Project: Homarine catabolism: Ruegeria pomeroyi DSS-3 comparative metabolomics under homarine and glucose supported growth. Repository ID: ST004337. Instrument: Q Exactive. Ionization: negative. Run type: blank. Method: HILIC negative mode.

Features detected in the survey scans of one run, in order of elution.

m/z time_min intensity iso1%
71.013 16.54 3.8e4 -
82.048 16.54 3.6e4 -
272.883 16.56 3.9e4 -
193.072 16.57 5.4e4 -
179.057 16.57 4.0e4 -
61.002 16.59 9.6e4 -
82.960 16.59 4.6e4 -
115.006 16.60 4.5e4 -
211.073 16.60 3.7e4 -
131.035 16.62 3.4e5 -
121.051 16.62 3.2e5 -
122.035 16.62 2.9e5 -
66.008 16.62 2.1e5 -
107.024 16.62 1.9e5 -
107.043 16.62 1.9e5 -
108.019 16.62 1.5e5 -
189.077 16.62 1.4e5 -
90.008 16.62 1.4e5 -
93.008 16.62 1.2e5 -
172.062 16.62 1.2e5 -
187.062 16.62 1.1e5 -
162.959 16.62 1.1e5 -
150.030 16.62 9.1e4 -
94.029 16.62 8.2e4 -
89.013 16.62 7.1e4 -
184.062 16.62 7.0e4 -
120.019 16.62 7.0e4 -
178.061 16.62 5.8e4 -
204.089 16.62 5.5e4 -
188.057 16.62 5.2e4 -
146.054 16.62 4.9e4 -
151.050 16.62 4.8e4 -
135.019 16.62 4.7e4 -
137.046 16.62 4.7e4 -
203.093 16.62 4.7e4 -
132.019 16.62 3.9e4 -
142.040 16.62 3.9e4 -
228.089 16.62 3.7e4 -
200.057 16.62 3.5e4 -
115.050 16.62 3.2e4 -
94.003 16.63 6.0e4 -
72.992 16.63 4.1e4 -
221.154 16.63 4.0e4 -
85.039 16.63 3.5e4 -
156.939 16.63 3.4e4 -
228.070 16.63 3.2e4 -
116.958 16.65 4.3e4 -
185.082 16.67 5.9e4 -
147.030 16.67 4.3e4 -
176.082 16.67 3.6e4 -
205.072 16.67 3.2e4 -
158.046 16.68 3.5e4 -
61.016 16.70 6.0e4 -
61.026 16.76 3.9e4 -
228.069 16.78 3.3e4 -
98.955 16.79 4.0e4 -
214.081 16.81 8.8e4 -
78.966 16.82 3.8e4 -
128.009 16.82 3.3e4 -
115.002 16.84 4.3e4 -
156.056 16.84 3.8e4 -
172.976 16.86 5.4e4 -
262.907 16.86 5.4e4 -
346.877 16.86 3.3e4 -
152.917 16.87 3.9e4 -
234.932 16.89 3.7e4 -
100.984 16.90 1.5e5 -
77.968 16.90 3.2e4 -
146.024 16.94 3.4e4 -
178.061 16.95 6.2e4 -
158.046 16.95 5.5e4 -
165.040 16.95 3.3e4 -
238.889 16.98 3.2e4 -
66.008 17.00 3.2e5 -
110.035 17.00 2.4e5 -
65.997 17.00 2.3e5 -
67.029 17.00 1.1e5 -
76.987 17.00 7.6e4 -
135.030 17.00 6.9e4 -
193.072 17.00 6.3e4 -
154.061 17.00 6.3e4 -
112.039 17.00 6.2e4 -
119.060 17.00 5.6e4 -
151.061 17.00 5.4e4 -
146.054 17.00 5.0e4 -
85.039 17.00 4.9e4 -
104.024 17.00 4.8e4 -
92.032 17.00 4.8e4 -
94.040 17.00 4.2e4 -
174.078 17.00 3.7e4 -
147.030 17.00 3.6e4 -
214.081 17.01 1.0e5 -
204.913 17.01 4.6e4 -
61.005 17.01 3.9e4 -
99.055 17.01 3.9e4 -
280.905 17.03 5.9e4 -
99.925 17.03 3.4e4 -
200.057 17.03 3.3e4 -
140.964 17.05 1.4e5 -
137.046 17.05 4.4e4 -
156.939 17.05 3.6e4 -
160.051 17.06 9.8e4 -
176.046 17.06 3.8e4 -
227.201 17.08 3.2e4 -
76.003 17.09 4.5e4 -
126.030 17.09 3.8e4 -
116.958 17.09 3.4e4 -
61.001 17.11 2.3e5 -
115.006 17.11 4.0e4 -
115.075 17.13 1.7e5 -
116.034 17.13 5.3e4 -
160.062 17.13 4.8e4 -
61.026 17.13 4.8e4 -
115.002 17.14 3.8e4 -
84.989 17.17 4.7e4 -
205.072 17.19 5.9e4 -
214.933 17.21 6.1e4 -
135.030 17.21 5.3e4 -
188.093 17.21 3.4e4 -
112.984 17.22 3.4e5 -
155.946 17.22 4.2e4 -
61.016 17.24 8.5e4 -
110.024 17.24 5.2e4 -
238.948 17.25 4.9e4 -
230.104 17.25 3.3e4 -
134.960 17.27 3.5e4 -
134.035 17.30 3.0e5 -
107.043 17.30 2.1e5 -
121.040 17.30 1.7e5 -
111.019 17.30 1.4e5 -
172.062 17.30 9.9e4 -
94.029 17.30 9.4e4 -
98.035 17.30 9.2e4 -
116.024 17.30 8.8e4 -
193.072 17.30 7.5e4 -
135.066 17.30 7.2e4 -
94.003 17.30 6.9e4 -
76.003 17.30 5.9e4 -
162.078 17.30 5.5e4 -
158.046 17.30 4.6e4 -
211.073 17.30 4.4e4 -
255.100 17.30 4.4e4 -
112.039 17.30 4.4e4 -
126.030 17.30 4.3e4 -
132.019 17.30 4.0e4 -
158.071 17.30 4.0e4 -
207.088 17.30 3.9e4 -
117.045 17.30 3.9e4 -
95.060 17.30 3.3e4 -
123.055 17.32 2.3e5 -
124.050 17.32 2.1e5 -
93.008 17.32 1.3e5 -
184.062 17.32 5.9e4 -
146.054 17.32 4.6e4 -
116.958 17.32 4.3e4 -
165.041 17.32 4.1e4 -
200.057 17.32 3.9e4 -
77.968 17.32 3.7e4 -
237.089 17.32 3.6e4 -
147.030 17.32 3.5e4 -
115.014 17.32 3.2e4 -
115.029 17.33 3.3e4 -
108.019 17.35 1.5e5 -
110.043 17.35 8.2e4 -
156.056 17.35 6.5e4 -
174.066 17.35 6.3e4 -
220.084 17.35 3.9e4 -
196.062 17.35 3.7e4 -
239.105 17.35 3.2e4 -
320.895 17.36 3.9e4 -
214.081 17.40 1.0e5 -
117.927 17.40 3.6e4 -
141.066 17.40 3.4e4 -
94.040 17.40 3.2e4 -
256.890 17.43 3.6e4 -
135.030 17.44 5.2e4 -
238.889 17.44 3.2e4 -
183.067 17.48 5.2e4 -
200.094 17.48 5.0e4 -
155.058 17.48 3.6e4 -
186.078 17.49 1.6e5 -
202.073 17.49 1.0e5 -
61.016 17.49 1.0e5 -
61.002 17.49 9.2e4 -
85.039 17.49 3.4e4 -
90.008 17.51 1.3e5 -
104.024 17.51 5.8e4 -
151.050 17.51 5.1e4 -
137.046 17.51 4.8e4 -
61.026 17.54 5.4e4 -
61.017 17.55 1.2e5 -
214.080 17.57 1.1e5 -
61.017 17.57 5.4e4 -
176.932 17.57 3.5e4 -
94.003 17.60 5.4e4 -
203.057 17.60 4.3e4 -
129.055 17.60 4.2e4 -
115.014 17.60 3.5e4 -
61.010 17.63 3.2e4 -
215.068 17.63 3.2e4 -
262.907 17.65 3.7e4 -
182.056 17.65 3.7e4 -
133.013 17.65 3.3e4 -
61.027 17.67 5.1e4 -
176.046 17.67 4.1e4 -
160.062 17.70 6.1e4 -
66.008 17.71 2.1e5 -
110.043 17.71 6.5e4 -
72.992 17.71 6.1e4 -
94.003 17.71 5.8e4 -
76.003 17.71 4.4e4 -
213.089 17.73 3.3e4 -
71.013 17.75 3.6e4 -
336.899 17.75 3.4e4 -
94.040 17.76 4.0e4 -
82.960 17.76 3.6e4 -
141.030 17.76 3.5e4 -
129.055 17.76 3.3e4 -
230.104 17.76 3.2e4 -
200.094 17.79 4.3e4 -
134.960 17.79 4.2e4 -
169.051 17.79 4.1e4 -
151.061 17.79 4.1e4 -
135.019 17.79 3.3e4 -
115.002 17.81 3.9e4 -
176.932 17.81 3.4e4 -
222.914 17.82 1.0e5 -
112.014 17.82 4.3e4 -
156.939 17.82 3.2e4 -
225.089 17.84 4.2e4 -
147.030 17.87 3.9e4 -
320.895 17.87 3.5e4 -
140.964 17.90 1.2e5 -
61.016 17.90 8.5e4 -
227.201 17.92 3.7e4 -
144.974 17.94 4.7e4 -
221.154 17.94 3.8e4 -
196.062 17.94 3.6e4 -
230.104 17.94 3.5e4 -
116.958 17.94 3.2e4 -
61.036 17.95 8.9e4 -
179.057 17.95 5.4e4 -
142.040 17.95 5.3e4 -
135.066 17.95 5.1e4 -
158.046 17.95 5.1e4 -
61.008 17.95 4.1e4 -
157.011 17.95 3.9e4 -
188.057 17.95 3.7e4 -
159.030 17.95 3.4e4 -
176.082 17.95 3.3e4 -
188.954 17.97 5.4e4 -
82.960 17.97 3.9e4 -
134.960 17.97 3.2e4 -
115.002 17.98 4.3e4 -
214.933 17.98 3.7e4 -
96.959 18.02 3.4e5 -
61.015 18.02 6.4e4 -
72.992 18.02 3.8e4 -
262.907 18.02 3.5e4 -
226.816 18.03 5.2e4 -
61.027 18.03 3.9e4 -
102.987 18.03 3.5e4 -
128.009 18.05 3.2e4 -
156.939 18.05 3.2e4 -
158.934 18.06 3.7e4 -
214.080 18.08 1.0e5 -
61.017 18.08 8.3e4 -
122.024 18.10 3.3e4 -
160.062 18.13 4.9e4 -
116.034 18.13 4.4e4 -
168.077 18.13 3.5e4 -
154.061 18.14 5.2e4 -
159.030 18.14 3.8e4 -
123.901 18.14 3.4e4 -
103.039 18.16 3.4e4 -
129.029 18.17 5.2e4 -
137.046 18.17 4.4e4 -
147.030 18.17 3.4e4 -
88.987 18.19 3.2e4 -
214.080 18.21 1.1e5 -
238.948 18.21 4.1e4 -
180.077 18.25 3.6e4 -
66.008 18.27 2.6e5 -
108.019 18.27 1.6e5 -
69.008 18.27 1.1e5 -
127.050 18.27 1.1e5 -
94.003 18.27 8.3e4 -
76.003 18.27 6.4e4 -
104.024 18.27 6.3e4 -
135.066 18.27 5.3e4 -
151.061 18.27 5.3e4 -
179.057 18.27 5.2e4 -
204.089 18.27 5.2e4 -
188.057 18.27 4.7e4 -
176.046 18.27 4.2e4 -
230.104 18.27 3.7e4 -
176.082 18.27 3.4e4 -
336.899 18.29 4.0e4 -
320.895 18.29 3.4e4 -
214.081 18.33 1.4e5 -
99.055 18.35 3.2e4 -
61.009 18.37 4.3e4 -
115.003 18.37 3.5e4 -
134.960 18.38 3.5e4 -
214.933 18.41 4.2e4 -
115.006 18.45 4.3e4 -
103.039 18.45 3.4e4 -
227.201 18.46 3.2e4 -
102.987 18.48 3.6e4 -
61.016 18.49 7.0e4 -
205.072 18.49 5.3e4 -
276.932 18.49 3.4e4 -
130.040 18.51 3.1e5 -
124.050 18.51 2.3e5 -
90.008 18.51 1.8e5 -
93.008 18.51 1.6e5 -
121.040 18.51 1.6e5 -
160.051 18.51 1.4e5 -
198.078 18.51 1.2e5 -
119.024 18.51 1.2e5 -
184.062 18.51 8.5e4 -
210.078 18.51 7.3e4 -
193.072 18.51 6.6e4 -
188.057 18.51 6.6e4 -
162.078 18.51 6.4e4 -
119.060 18.51 6.3e4 -
151.050 18.51 6.3e4 -
158.046 18.51 5.9e4 -
174.066 18.51 5.6e4 -
203.057 18.51 5.1e4 -
154.061 18.51 5.0e4 -
158.071 18.51 5.0e4 -
225.089 18.51 5.0e4 -
156.056 18.51 4.7e4 -
168.040 18.51 4.4e4 -
174.078 18.51 4.3e4 -
230.104 18.51 4.3e4 -
237.089 18.51 4.3e4 -
162.030 18.51 4.1e4 -
180.077 18.51 4.1e4 -
135.019 18.51 3.8e4 -
72.992 18.51 3.7e4 -
177.041 18.51 3.6e4 -
226.073 18.51 3.2e4 -
320.896 18.57 3.7e4 -
135.030 18.59 6.2e4 -
203.093 18.59 5.6e4 -
95.060 18.59 4.4e4 -
196.062 18.60 4.3e4 -
92.032 18.64 4.5e4 -
92.024 18.68 3.4e5 -
66.008 18.68 3.4e5 -
61.017 18.68 1.2e5 -
178.061 18.68 7.3e4 -
179.057 18.68 5.6e4 -
76.003 18.68 5.6e4 -
142.040 18.68 4.8e4 -
165.041 18.68 4.7e4 -
141.029 18.68 4.4e4 -
137.046 18.68 4.4e4 -
126.030 18.68 4.4e4 -
115.050 18.68 3.5e4 -
165.018 18.70 3.6e4 -
153.030 18.70 3.4e4 -
156.939 18.70 3.3e4 -
76.987 18.75 6.2e4 -
155.058 18.78 4.0e4 -
199.170 18.80 4.9e4 -
61.036 18.81 8.0e4 -
183.067 18.81 4.8e4 -
71.013 18.81 3.9e4 -
203.093 18.81 3.3e4 -
61.026 18.83 4.6e4 -
61.009 18.86 5.6e4 -
82.960 18.87 3.3e4 -
129.055 18.89 4.8e4 -
136.939 18.89 3.5e4 -
141.030 18.89 3.2e4 -
188.939 18.91 5.1e4 -
149.054 18.92 3.2e4 -
94.003 18.94 4.8e4 -
85.039 18.94 4.2e4 -
135.066 18.94 4.2e4 -
199.170 18.95 5.3e4 -
178.061 18.95 3.9e4 -
103.039 18.95 3.6e4 -
138.987 18.95 3.4e4 -
61.008 18.97 5.5e4 -
220.936 18.97 5.5e4 -
200.094 18.97 4.0e4 -
320.896 18.97 3.7e4 -
214.081 19.02 1.2e5 -
147.019 19.02 3.2e4 -
276.932 19.05 4.5e4 -
98.966 19.05 3.3e4 -
61.008 19.06 5.5e4 -
235.121 19.06 3.4e4 -
134.960 19.08 3.7e4 -
103.039 19.08 3.2e4 -
141.029 19.13 3.2e4 -
